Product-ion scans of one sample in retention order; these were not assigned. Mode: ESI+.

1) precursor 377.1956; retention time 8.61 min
93.0702 : 35
95.0496 : 35
95.0859 : 43
105.0702 : 38
107.0859 : 47
109.0652 : 36
119.0860 : 45
121.1017 : 39
123.0805 : 31
133.1012 : 47
145.1013 : 42
147.0801 : 39
157.1012 : 39
159.1169 : 35
161.0960 : 44
171.1166 : 39
173.0964 : 36
173.1326 : 32
187.1119 : 34
271.1693 : 33
299.1645 : 37
327.1585 : 32
331.1898 : 39
341.1745 : 37
341.2121 : 31
359.1844 : 65
359.2224 : 36
377.1939 : 100

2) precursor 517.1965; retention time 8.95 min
81.0706 : 16
83.0498 : 14
93.0703 : 13
95.0498 : 14
95.0858 : 14
97.0654 : 14
105.0703 : 12
107.0856 : 25
109.0652 : 23
109.1017 : 14
111.0810 : 13
119.0857 : 18
121.0649 : 11
121.1015 : 14
123.0807 : 13
133.1014 : 20
135.0809 : 16
145.1013 : 15
147.1170 : 12
149.0963 : 13
159.1170 : 13
161.0969 : 12
163.1123 : 11
171.1166 : 13
173.0963 : 15
173.1329 : 11
201.0908 : 12
517.1963 : 100

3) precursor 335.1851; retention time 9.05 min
81.0704 : 54
93.0704 : 44
95.0496 : 41
95.0859 : 61
105.0703 : 47
107.0859 : 58
109.0649 : 49
109.1015 : 52
119.0857 : 65
121.1013 : 57
131.0854 : 44
133.1014 : 61
145.1009 : 62
157.1009 : 48
159.1167 : 53
171.1165 : 52
173.0962 : 44
173.1325 : 54
187.1116 : 42
201.1272 : 40
243.1379 : 47
257.1541 : 52
271.1695 : 57
289.1802 : 45
299.2007 : 43
317.1746 : 55
317.2110 : 50
335.1840 : 100

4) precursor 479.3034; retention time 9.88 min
81.0704 : 37
87.0447 : 36
93.0704 : 35
95.0498 : 23
95.0859 : 43
99.0445 : 19
105.0699 : 27
107.0859 : 37
109.0653 : 26
109.1015 : 32
119.0856 : 26
121.0687 : 54
121.1014 : 35
123.1171 : 21
131.0858 : 19
133.1011 : 29
135.0800 : 24
145.1010 : 32
147.0804 : 19
147.1167 : 26
149.0627 : 29
149.0962 : 22
157.1014 : 20
159.1171 : 20
171.1165 : 23
173.0959 : 22
175.1119 : 17
479.3085 : 100

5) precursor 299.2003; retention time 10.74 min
81.0705 : 17
83.0857 : 8
93.0701 : 10
95.0861 : 16
97.1012 : 8
107.0859 : 17
109.1015 : 17
119.0861 : 12
121.1012 : 15
131.0850 : 9
133.1013 : 16
135.0802 : 17
147.1163 : 9
149.0961 : 13
157.1010 : 11
159.0797 : 9
159.1166 : 11
171.1162 : 8
173.1316 : 9
177.0907 : 15
183.1162 : 10
187.1474 : 8
197.1325 : 12
225.1279 : 10
243.1365 : 9
253.1938 : 9
281.1891 : 22
299.1986 : 100

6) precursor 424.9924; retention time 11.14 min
79.0547 : 7
81.0707 : 15
83.0862 : 9
93.0705 : 16
95.0862 : 12
105.0704 : 10
107.0856 : 12
109.1017 : 11
119.0855 : 11
123.1172 : 7
124.0654 : 6
131.0856 : 8
133.1016 : 9
135.0804 : 8
135.1160 : 6
145.1010 : 7
147.1170 : 7
159.1164 : 6
161.0969 : 8
173.0959 : 6
173.1325 : 7
211.1125 : 8
241.1233 : 6
347.8791 : 7
390.2870 : 11
407.2957 : 8
424.9943 : 100

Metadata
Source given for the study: environmental samples
MS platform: Q Exactive
Preparation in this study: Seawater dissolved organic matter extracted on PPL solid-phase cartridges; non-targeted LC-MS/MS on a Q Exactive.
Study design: Non-targeted LC-MS/MS of solid-phase (PPL) extracts of dissolved organic matter from seawater communities of the California Current Ecosystem, sampled in summer 2019. Runs are field samples with pooled QC and blank injections.
Sample: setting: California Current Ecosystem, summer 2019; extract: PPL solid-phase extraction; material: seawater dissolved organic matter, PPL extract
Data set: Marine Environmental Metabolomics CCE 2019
